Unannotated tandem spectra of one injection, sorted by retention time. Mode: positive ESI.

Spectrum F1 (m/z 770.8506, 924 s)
large, over 50%: 634.8901,498.8820,430.8870,702.8660
medium, 10 to 50%: 566.9100,362.8620,497.2820
small, up to 10%: 753.3571,431.9081,735.6570

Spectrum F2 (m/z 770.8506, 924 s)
large, over 50%: 226.9514
medium, 10 to 50%: 362.9259,294.9381,430.9137
small, up to 10%: 158.9635,299.0623,382.6622,277.9646,119.1505,128.0192

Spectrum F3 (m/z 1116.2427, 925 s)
large, over 50%: 993.1680
medium, 10 to 50%: 1081.2180,1009.1331,905.1721
small, up to 10%: 994.1310,992.5250,831.1160,1009.6640,991.8590

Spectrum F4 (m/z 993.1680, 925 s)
large, over 50%: 594.9581,149.0591,221.0331,654.9041
medium, 10 to 50%: 460.8180,640.9980,147.0650,728.8600,224.9210,326.9730

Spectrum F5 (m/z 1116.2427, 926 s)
large, over 50%: 728.9213,239.0946,742.9727
medium, 10 to 50%: 608.9881,167.0552,816.9911,359.0284,594.9373,299.0614,225.0426

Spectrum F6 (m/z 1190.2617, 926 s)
large, over 50%: 1068.1801
medium, 10 to 50%: 1084.1890,980.1550,1067.1760
small, up to 10%: 1083.1951,1069.3051,906.0861,994.1271,978.9760,979.3280

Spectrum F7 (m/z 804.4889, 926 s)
large, over 50%: 787.5330
medium, 10 to 50%: 683.4780,668.7760
small, up to 10%: 781.7780,373.1650,788.0220,736.6720,743.4000,788.4291,667.7300

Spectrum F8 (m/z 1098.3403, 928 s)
large, over 50%: 1082.3821
medium, 10 to 50%: 1009.0950,1066.1641
small, up to 10%: 1053.1271,1083.3151,993.4040,963.0990,1082.9540,625.6700,917.8620

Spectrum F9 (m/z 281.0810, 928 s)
large, over 50%: 265.0691
medium, 10 to 50%: 267.1501,224.8690,268.9250
small, up to 10%: 248.7700,225.1810,266.8350

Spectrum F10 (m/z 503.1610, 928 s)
large, over 50%: 281.1790
medium, 10 to 50%: 149.0110,221.0340,146.9710,415.1900,327.3531,72.9590,326.9910,344.8030,299.1180

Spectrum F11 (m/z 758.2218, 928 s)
large, over 50%: 299.0616,359.0284
medium, 10 to 50%: 415.0369,355.0699,429.0888,239.0947,167.0550,503.1075,225.0425,281.0511

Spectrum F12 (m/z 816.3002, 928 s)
large, over 50%: 799.5170
medium, 10 to 50%: 747.7690,355.1000,371.1691,781.6860,726.7250,800.3840,295.3510,612.8201,428.9651

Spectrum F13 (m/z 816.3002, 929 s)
large, over 50%: 619.0211,309.2212,202.0172,472.4182,201.0623,134.0528,117.9201,128.8539,93.0481

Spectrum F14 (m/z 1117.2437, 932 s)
large, over 50%: 995.1630,1011.1730
medium, 10 to 50%: 907.1050,994.2610,1010.1660
small, up to 10%: 993.2730,996.2670,1009.2700

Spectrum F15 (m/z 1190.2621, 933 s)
large, over 50%: 1084.2240,1068.1851
medium, 10 to 50%: 994.1230,980.0701,1114.2550,1083.3070
small, up to 10%: 993.1801,429.1541,906.2081,1067.5740

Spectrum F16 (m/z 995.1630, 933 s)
large, over 50%: 149.0540,221.0260,537.0101,730.9280
medium, 10 to 50%: 222.0200,655.9800,596.9091,594.9130,147.1410,400.9400

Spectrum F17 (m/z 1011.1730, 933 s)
large, over 50%: 221.1190,148.9800,656.9780,730.9890,146.9930,222.1640,595.9710
medium, 10 to 50%: 326.9290,461.9290,731.3500

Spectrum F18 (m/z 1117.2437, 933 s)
large, over 50%: 730.9199,239.0950,167.0554,744.9736,729.9214
medium, 10 to 50%: 728.9246,818.9903,221.0844,596.9340,149.0446

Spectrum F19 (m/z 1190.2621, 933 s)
large, over 50%: 299.0621,355.0696,239.0948,359.0270,360.0300
medium, 10 to 50%: 803.9429,807.7114,167.0554,132.8951

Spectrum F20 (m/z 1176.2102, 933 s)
large, over 50%: 1054.0750,1070.0610
medium, 10 to 50%: 966.0370,1109.5730,1142.1750,1154.6140,972.7231,1108.7440,939.2081
small, up to 10%: 1062.7880

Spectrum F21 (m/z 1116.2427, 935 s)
large, over 50%: 994.2250,1010.0861
medium, 10 to 50%: 906.1370,993.1810
small, up to 10%: 1009.2260,995.1430,1011.2350,993.6750,1010.7031,905.1140

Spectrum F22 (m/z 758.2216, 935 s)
large, over 50%: 281.0511,503.1140
medium, 10 to 50%: 429.1240,341.0410,415.0540,355.0660
small, up to 10%: 248.9350,265.0290,299.0211,324.9310

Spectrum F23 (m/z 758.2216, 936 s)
large, over 50%: 299.0612,359.0278
medium, 10 to 50%: 429.0880,355.0696,415.0361,239.0942,167.0551,281.0508,225.0425,503.1071

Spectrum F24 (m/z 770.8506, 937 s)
large, over 50%: 634.8511,566.8450,430.8980
medium, 10 to 50%: 498.9500,702.9100,362.8310,664.1940,663.1580
small, up to 10%: 497.4921,703.4601

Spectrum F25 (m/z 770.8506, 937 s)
large, over 50%: 226.9512
medium, 10 to 50%: 362.9264,294.9392,158.9637
small, up to 10%: 238.1947,430.9128,270.3216,263.7946,239.9494,215.0993

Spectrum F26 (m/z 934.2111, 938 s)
large, over 50%: 221.1450
medium, 10 to 50%: 536.0800,534.9000,668.9200,402.0450,595.9440,222.2530,670.0671,149.0390,146.9820

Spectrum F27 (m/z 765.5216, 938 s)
large, over 50%: 595.1102,312.2997,454.3623,312.1408,234.1118,243.9482,167.9452,452.5197,152.1434,270.9879

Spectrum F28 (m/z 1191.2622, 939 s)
large, over 50%: 1069.2740,1085.1370
medium, 10 to 50%: 981.1110,1068.2771,995.1810,907.1640,1067.3291
small, up to 10%: 1084.2271,1086.1281,980.1761

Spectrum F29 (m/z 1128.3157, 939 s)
large, over 50%: 429.0600,355.0441,340.9250
medium, 10 to 50%: 1059.7230,924.6620,1071.0560,991.8041,1082.7190,963.1451,1052.6650

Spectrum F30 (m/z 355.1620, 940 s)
large, over 50%: 73.0451
medium, 10 to 50%: 266.9890,284.9831
small, up to 10%: 268.9470,91.0561

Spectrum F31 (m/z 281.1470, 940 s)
large, over 50%: 264.9420
medium, 10 to 50%: 267.0030,73.0641,249.0001

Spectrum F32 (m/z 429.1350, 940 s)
large, over 50%: 341.0891,72.9960
medium, 10 to 50%: 149.0400,324.9590,359.0210,147.0060
small, up to 10%: 225.0210,358.3980

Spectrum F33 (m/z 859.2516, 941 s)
large, over 50%: 525.3780,396.6860,780.8904,255.0738,129.1326
medium, 10 to 50%: 114.8837,91.9891

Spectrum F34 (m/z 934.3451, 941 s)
large, over 50%: 355.0560
medium, 10 to 50%: 371.0311,280.9860,414.9680,842.9200,730.9800,911.9720
small, up to 10%: 519.0150,898.3090,265.2751

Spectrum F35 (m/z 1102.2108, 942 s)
large, over 50%: 1069.1321
medium, 10 to 50%: 1085.3290,981.1260,995.1201,907.0940,967.0010,893.0231,830.8640,979.0210,1084.5780

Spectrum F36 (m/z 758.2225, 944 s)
large, over 50%: 299.0616,359.0284
medium, 10 to 50%: 415.0364,355.0699,429.0885,167.0552,239.0947,503.1073,225.0427,221.0844

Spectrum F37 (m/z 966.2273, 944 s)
large, over 50%: 933.1821,845.1821,949.2181
medium, 10 to 50%: 711.1331,771.1950,549.0250,355.0950,428.9670,683.0430,563.0580

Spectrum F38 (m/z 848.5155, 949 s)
large, over 50%: 831.5751
medium, 10 to 50%: 727.6060,830.8881,440.7191
small, up to 10%: 825.7571,780.7520,712.7090,713.0180,558.7880,813.7350

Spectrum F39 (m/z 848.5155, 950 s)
large, over 50%: 225.1266,133.0856,824.2713,603.2170,762.2421,482.8466,661.5256,316.3201,428.9135,226.9022

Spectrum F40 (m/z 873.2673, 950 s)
large, over 50%: 472.3377,839.1872,328.9909,782.2727,173.8437,202.8113,152.8826,135.8955

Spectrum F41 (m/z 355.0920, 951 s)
large, over 50%: 73.0190,266.9670
medium, 10 to 50%: 285.0401
small, up to 10%: 268.0120,91.1140,295.3400

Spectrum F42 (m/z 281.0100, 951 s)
large, over 50%: 265.0450
medium, 10 to 50%: 265.4100,72.8700
small, up to 10%: 248.9830

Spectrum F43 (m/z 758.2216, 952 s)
large, over 50%: 299.0617,359.0284
medium, 10 to 50%: 415.0369,355.0702,167.0552,239.0950,429.0889,281.0513,221.0842,225.0432

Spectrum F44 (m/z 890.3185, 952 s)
large, over 50%: 355.1250,429.1310,635.1221
medium, 10 to 50%: 445.1960,341.0691,369.1171,371.1360,281.0450,267.0660,503.2121

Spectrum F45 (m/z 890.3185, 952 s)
large, over 50%: 355.0699,299.0610
medium, 10 to 50%: 359.0278,595.1083,776.3717,391.8588,358.7448,406.6701,273.1099,440.1541

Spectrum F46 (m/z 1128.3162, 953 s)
large, over 50%: 429.1310
medium, 10 to 50%: 355.0820,923.9410,992.5190,340.9140,991.7401,855.8220,998.7450,787.9530,788.7730

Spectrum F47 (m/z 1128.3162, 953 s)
large, over 50%: 299.0620,355.0707,359.0287,239.0947
medium, 10 to 50%: 920.1432,167.0549,558.5848,429.0885,574.0529,225.0435

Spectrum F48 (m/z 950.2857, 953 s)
large, over 50%: 429.0661,445.1840,340.9821,355.2400
medium, 10 to 50%: 933.0621,371.2390,324.9500,280.9990,916.9210,354.9090

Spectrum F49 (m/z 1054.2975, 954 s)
large, over 50%: 354.9781,503.1110,429.0950
medium, 10 to 50%: 577.1370,355.2990,324.8350,1017.7130,713.4860,750.6691,579.6240

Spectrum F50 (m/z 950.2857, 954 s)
large, over 50%: 355.0695
medium, 10 to 50%: 429.0875,299.0616,359.0278,581.6468,323.0171,700.6412,370.3868,183.0506,226.1146

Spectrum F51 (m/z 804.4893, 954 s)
large, over 50%: 787.5190
medium, 10 to 50%: 373.2480,683.4000,786.8911,668.8010,743.4470
small, up to 10%: 532.9051,736.7450,593.4850,551.4320

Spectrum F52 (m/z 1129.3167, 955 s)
large, over 50%: 1007.1940
medium, 10 to 50%: 1023.2910,355.0400,918.9010,429.0730,431.1770,1107.2211,919.2080,1007.7250
small, up to 10%: 993.7610

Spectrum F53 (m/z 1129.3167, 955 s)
large, over 50%: 239.0948,299.0609,355.0683,359.0280
medium, 10 to 50%: 445.0930,361.1025,522.7178,385.6653,308.9375,356.0711

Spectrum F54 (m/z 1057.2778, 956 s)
large, over 50%: 935.1310,951.1670
medium, 10 to 50%: 847.0610
small, up to 10%: 934.1580,933.7430,854.8290,773.3020,950.0041,357.0480,959.5210

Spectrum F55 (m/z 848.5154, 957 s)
large, over 50%: 831.6010
medium, 10 to 50%: 727.4860,370.9541,355.0790,832.3641,369.1030
small, up to 10%: 712.2371,830.6320,251.0250,741.2961

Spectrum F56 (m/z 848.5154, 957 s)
large, over 50%: 133.0858,839.4496,386.3366,220.9156,261.7428,105.0698
medium, 10 to 50%: 220.8817,225.1272,159.0095,122.9283

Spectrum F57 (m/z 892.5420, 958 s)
large, over 50%: 875.5520
medium, 10 to 50%: 771.4800,688.8331,637.0720,859.1360,857.6080,883.0490
small, up to 10%: 831.6360,341.0930,373.3781

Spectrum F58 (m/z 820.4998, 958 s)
large, over 50%: 803.5910,699.4230
medium, 10 to 50%: 548.9080,684.7610,785.4940,595.4320,477.3350,752.6570
small, up to 10%: 616.8340,803.0681

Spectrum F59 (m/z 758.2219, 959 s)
large, over 50%: 299.0617,359.0286
medium, 10 to 50%: 415.0369,355.0698,429.0888,281.0518,239.0950,225.0428,167.0554
small, up to 10%: 503.1067

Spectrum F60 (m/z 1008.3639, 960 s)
large, over 50%: 429.1490,429.9860
medium, 10 to 50%: 355.0321,341.0800,356.0910,873.7900,736.9030,503.1990,893.8760,975.0660

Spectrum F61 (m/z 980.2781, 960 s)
large, over 50%: 429.0741,340.9791,355.0280,281.0550,503.1910
medium, 10 to 50%: 912.3140,369.1430,414.9490,963.5651,708.8150

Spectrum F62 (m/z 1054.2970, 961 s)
large, over 50%: 355.0091,429.1671
medium, 10 to 50%: 340.9321,885.4430,1009.3950,918.9180,926.7590,851.7170,919.8141,987.7270

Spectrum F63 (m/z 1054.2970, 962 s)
large, over 50%: 355.0697,1027.5490,979.6664,167.0549,810.8385,201.7803,356.0686,696.2890,511.8809
medium, 10 to 50%: 226.8327

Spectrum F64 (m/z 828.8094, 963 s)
large, over 50%: 692.8470
medium, 10 to 50%: 624.8400,760.7480,556.8021,420.9090
small, up to 10%: 557.1860,498.8331,488.8510,692.4351,760.1320

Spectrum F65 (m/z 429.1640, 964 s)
large, over 50%: 341.0580,72.9830,149.0991
medium, 10 to 50%: 324.9930,147.0650,359.0091
small, up to 10%: 225.0340,91.0480,206.9240

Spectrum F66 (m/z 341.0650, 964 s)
large, over 50%: 73.0331
medium, 10 to 50%: 325.0010
small, up to 10%: 91.0970

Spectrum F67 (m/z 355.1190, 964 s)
large, over 50%: 73.0081
medium, 10 to 50%: 267.0490,284.9720
small, up to 10%: 268.9790,91.0490,267.8951,339.2750

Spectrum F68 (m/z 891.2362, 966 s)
large, over 50%: 874.0840,754.7240,874.5850,851.6971,873.6750
medium, 10 to 50%: 822.9260,872.6950,341.0430,856.7620,686.8331

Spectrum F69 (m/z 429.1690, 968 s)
large, over 50%: 340.9861,73.0181
medium, 10 to 50%: 148.9961,324.9791,359.0751,147.0481
small, up to 10%: 360.1200,358.2480,91.0530,224.9010

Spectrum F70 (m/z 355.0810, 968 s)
large, over 50%: 73.0541,285.0960,267.0201
medium, 10 to 50%: 269.0670
small, up to 10%: 91.0790,268.0321

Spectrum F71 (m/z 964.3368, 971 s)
large, over 50%: 692.8041,828.8280,760.8120,896.7930,487.0990,355.0900,709.2441
medium, 10 to 50%: 635.0750,371.1030,947.4191

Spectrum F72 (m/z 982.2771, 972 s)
large, over 50%: 355.0741,428.9590,341.0121,503.1431,429.3520,505.1451,430.2090
medium, 10 to 50%: 431.1070,949.1920,504.2001

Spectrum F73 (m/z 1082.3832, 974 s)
large, over 50%: 429.1081,504.0901,430.1481
medium, 10 to 50%: 355.1070,356.1020,503.1250,340.9470,947.0360,963.6390,414.9940

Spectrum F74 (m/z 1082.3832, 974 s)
large, over 50%: 299.0616,355.0699,438.9682,412.1681,554.4269
medium, 10 to 50%: 807.1624,311.6701,210.8755,423.3083,473.8615

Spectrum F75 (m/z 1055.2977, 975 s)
large, over 50%: 299.0619,355.0696,239.0951
medium, 10 to 50%: 356.0705,225.0431,652.6277,547.6974,361.0305,279.7185,185.1459

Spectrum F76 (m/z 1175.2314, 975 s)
large, over 50%: 1069.0730,1053.1440,1143.2190
medium, 10 to 50%: 967.0560,1055.0420,1159.4100,1158.8881,535.0110,1107.9180,758.0700

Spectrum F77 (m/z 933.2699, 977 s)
large, over 50%: 353.9379,564.8011,502.7463,197.1938,168.9255,165.1229,218.1299,118.9107,123.1347,128.8673

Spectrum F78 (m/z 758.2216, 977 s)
large, over 50%: 299.0613
medium, 10 to 50%: 359.0287,429.0888,415.0365,355.0697,281.0514,167.0546,503.1073,221.0840
small, up to 10%: 239.0950

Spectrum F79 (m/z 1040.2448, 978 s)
large, over 50%: 360.0303,299.0613,809.9804,233.2706,677.9111,355.0712,448.0690,571.7369,355.0338,184.9069

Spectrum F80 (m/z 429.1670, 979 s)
large, over 50%: 341.0570,73.0181
medium, 10 to 50%: 149.0320,324.9790,358.9800,147.1140
small, up to 10%: 206.9831,91.0620,341.7720,225.0680

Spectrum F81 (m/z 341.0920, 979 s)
large, over 50%: 72.9921
medium, 10 to 50%: 324.9480
small, up to 10%: 91.0150

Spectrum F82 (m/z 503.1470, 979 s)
large, over 50%: 281.0790
medium, 10 to 50%: 149.1050,146.9590,221.1251,73.0410,326.9720,344.7861,340.9540,299.0960
small, up to 10%: 345.1750

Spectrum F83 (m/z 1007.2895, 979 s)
large, over 50%: 965.5063,177.1383,607.8580,732.5544,298.0105,172.1456,112.8792
medium, 10 to 50%: 99.0094

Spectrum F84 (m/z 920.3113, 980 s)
large, over 50%: 903.6121,295.1520,281.0610,369.2060
medium, 10 to 50%: 715.8310,903.9920,443.0130,873.8600,313.1511,852.0960

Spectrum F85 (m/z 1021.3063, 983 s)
large, over 50%: 993.5900,304.1238,653.7138,774.9761,253.1357,279.7260,775.0632,234.7321,242.0078,123.9612

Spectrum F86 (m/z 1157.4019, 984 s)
large, over 50%: 357.0701,355.1050
medium, 10 to 50%: 429.0550,1039.3411,503.1350,429.9451,976.6580,886.8520,750.8190,356.1730

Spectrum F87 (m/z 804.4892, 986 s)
large, over 50%: 89.0595,105.0696,500.5611,272.1953,315.7894,721.3911,631.6339,201.7672,451.7207,105.8980

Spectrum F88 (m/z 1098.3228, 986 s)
large, over 50%: 963.6531,354.9790,1082.0930,371.8681
medium, 10 to 50%: 906.8480,827.1570,895.1240,946.8791,356.0400,1065.2729

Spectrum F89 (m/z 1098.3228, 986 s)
large, over 50%: 355.0698,299.0603
medium, 10 to 50%: 429.0889,669.6271,338.9405,743.4039,230.9763,277.8872,249.2846

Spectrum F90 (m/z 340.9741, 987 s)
large, over 50%: 73.0141
medium, 10 to 50%: 325.4481,325.0221
small, up to 10%: 91.1730

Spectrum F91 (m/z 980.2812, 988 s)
large, over 50%: 299.0617,359.0284,355.0699
medium, 10 to 50%: 239.0948,429.0886,225.0428,415.0367,221.0843,167.0553,281.0512

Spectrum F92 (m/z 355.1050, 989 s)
large, over 50%: 72.9700
medium, 10 to 50%: 267.0070,284.9760,268.0030,269.0030
small, up to 10%: 285.8930,74.0300,90.9790

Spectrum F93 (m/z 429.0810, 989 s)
large, over 50%: 341.0771,73.0461
medium, 10 to 50%: 149.0370,325.0010,146.9930,359.0010
small, up to 10%: 325.7730,341.7420,225.1771,148.0451

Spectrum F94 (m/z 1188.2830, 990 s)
large, over 50%: 1156.2190,906.1370,1068.2080
medium, 10 to 50%: 980.1630,428.9850,683.0770,1171.9490,892.0530,1155.7881,818.0490

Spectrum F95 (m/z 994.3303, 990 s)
large, over 50%: 239.0947,299.0612,225.0427,221.0840
medium, 10 to 50%: 295.1030,369.1221,167.0551,355.0717,617.9645,281.0508

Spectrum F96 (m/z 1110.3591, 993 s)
large, over 50%: 857.5518,226.9507,903.4425,1000.0347,291.7713,196.2154,184.8490,229.7432,176.8883
medium, 10 to 50%: 105.9718

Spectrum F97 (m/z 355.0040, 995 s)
large, over 50%: 72.9700,267.0561
medium, 10 to 50%: 284.9680,269.0461
small, up to 10%: 268.1330,91.0250,73.9390,286.0650

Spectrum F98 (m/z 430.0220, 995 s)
large, over 50%: 72.9800,341.0570
medium, 10 to 50%: 148.9630,326.0730,341.9471,324.9540
small, up to 10%: 146.9030,225.2721,150.0950,73.9250

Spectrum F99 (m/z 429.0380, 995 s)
large, over 50%: 341.0380,73.0341,149.0510
medium, 10 to 50%: 147.0900,325.0051,359.2190,358.8220
small, up to 10%: 224.8630,340.6790,207.0280

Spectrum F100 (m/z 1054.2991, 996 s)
large, over 50%: 355.0700,299.0617
medium, 10 to 50%: 356.0705,359.0286,221.0843,239.0950,225.0428,281.0511,149.0447,429.0889

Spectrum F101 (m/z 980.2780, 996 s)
large, over 50%: 299.0618,359.0284,355.0699
medium, 10 to 50%: 239.0950,429.0886,415.0366,225.0429,221.0843,167.0555,281.0511

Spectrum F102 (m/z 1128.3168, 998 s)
large, over 50%: 355.0702,299.0619,359.0287,239.0951
medium, 10 to 50%: 356.0708,225.0430,429.0889,360.0292,221.0845,300.0624

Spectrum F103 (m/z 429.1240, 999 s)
large, over 50%: 341.0310,73.0281
medium, 10 to 50%: 149.0231,325.0090,358.9100,147.0520,342.0330
small, up to 10%: 325.9781,225.0670,91.0370

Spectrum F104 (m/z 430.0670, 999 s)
large, over 50%: 73.0281,341.0230,149.0600
medium, 10 to 50%: 342.0460,325.0610,147.1051,358.9580,325.9110
small, up to 10%: 73.9721,150.0370

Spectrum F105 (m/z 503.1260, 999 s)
large, over 50%: 281.1610
medium, 10 to 50%: 148.9890,73.0370,147.0790,282.1230,221.1040,299.1260,326.8090,344.9490,327.9250

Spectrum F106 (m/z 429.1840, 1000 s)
large, over 50%: 73.0750,340.9120
medium, 10 to 50%: 149.0500,341.9720,74.0610,147.0370,325.8081,325.1340,281.2541
small, up to 10%: 208.0750

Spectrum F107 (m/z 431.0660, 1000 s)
large, over 50%: 72.9930
medium, 10 to 50%: 342.8760,342.0420,148.9850,146.9620,148.0121,326.8831,341.2650,73.9561
small, up to 10%: 360.9360

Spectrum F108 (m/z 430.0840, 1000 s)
large, over 50%: 341.0590,73.0321,149.0720
medium, 10 to 50%: 359.0470,341.9451,206.9901,324.8480,359.9171,74.0000,342.3650

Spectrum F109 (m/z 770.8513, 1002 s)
large, over 50%: 634.9780,702.7850,566.8740,498.9051
medium, 10 to 50%: 430.9091,363.0650
small, up to 10%: 703.7230,753.6951,294.9200,752.5190

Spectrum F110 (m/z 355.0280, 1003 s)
large, over 50%: 72.9680
medium, 10 to 50%: 266.9250,284.9150
small, up to 10%: 267.4180,72.4190

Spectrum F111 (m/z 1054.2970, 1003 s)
large, over 50%: 355.0697,299.0616,359.0282
medium, 10 to 50%: 239.0948,225.0427,415.0362,221.0843,429.0883,167.0553,285.0095

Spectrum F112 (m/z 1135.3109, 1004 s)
large, over 50%: 357.0600,431.0510,432.0320,342.9651,433.1041,434.0600,358.1100
medium, 10 to 50%: 345.0040,429.0470,359.2020

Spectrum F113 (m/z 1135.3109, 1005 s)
large, over 50%: 357.0677,301.0598,241.0925,358.0687,356.0710,361.0257,362.0268,359.0669,167.0553,227.0400

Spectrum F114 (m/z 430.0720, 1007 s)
large, over 50%: 73.0440,341.0190
medium, 10 to 50%: 342.0391,148.9791,325.0311
small, up to 10%: 343.0490,146.9190,150.0400,359.7530,327.7030

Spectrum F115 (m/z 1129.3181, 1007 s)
large, over 50%: 355.0699,299.0618,359.0285,239.0950
medium, 10 to 50%: 225.0429,357.0678,356.0706,429.0886,360.0289,221.0844

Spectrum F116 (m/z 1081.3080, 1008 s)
large, over 50%: 782.8754,481.7506,486.4641,856.8305,428.3425,699.4839,552.1884,463.4694,303.7625,266.0974

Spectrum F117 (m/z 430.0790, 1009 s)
large, over 50%: 72.9950,340.9751
medium, 10 to 50%: 149.0290,147.1381,325.0360,342.0980,358.8760,358.3900
small, up to 10%: 359.9000,359.2080

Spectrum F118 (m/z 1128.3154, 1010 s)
large, over 50%: 355.0700,299.0618,359.0285,239.0950
medium, 10 to 50%: 356.0706,225.0430,429.0886,360.0289,221.0845,167.0555

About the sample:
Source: Komagataella phaffii
Instrument: Orbitrap ID-X
Run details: method: reverse phase, positive mode, MSn (MS3) on Orbitrap ID-X; material: yeast cells
Study: Komagataella phaffii lipids RP IDX
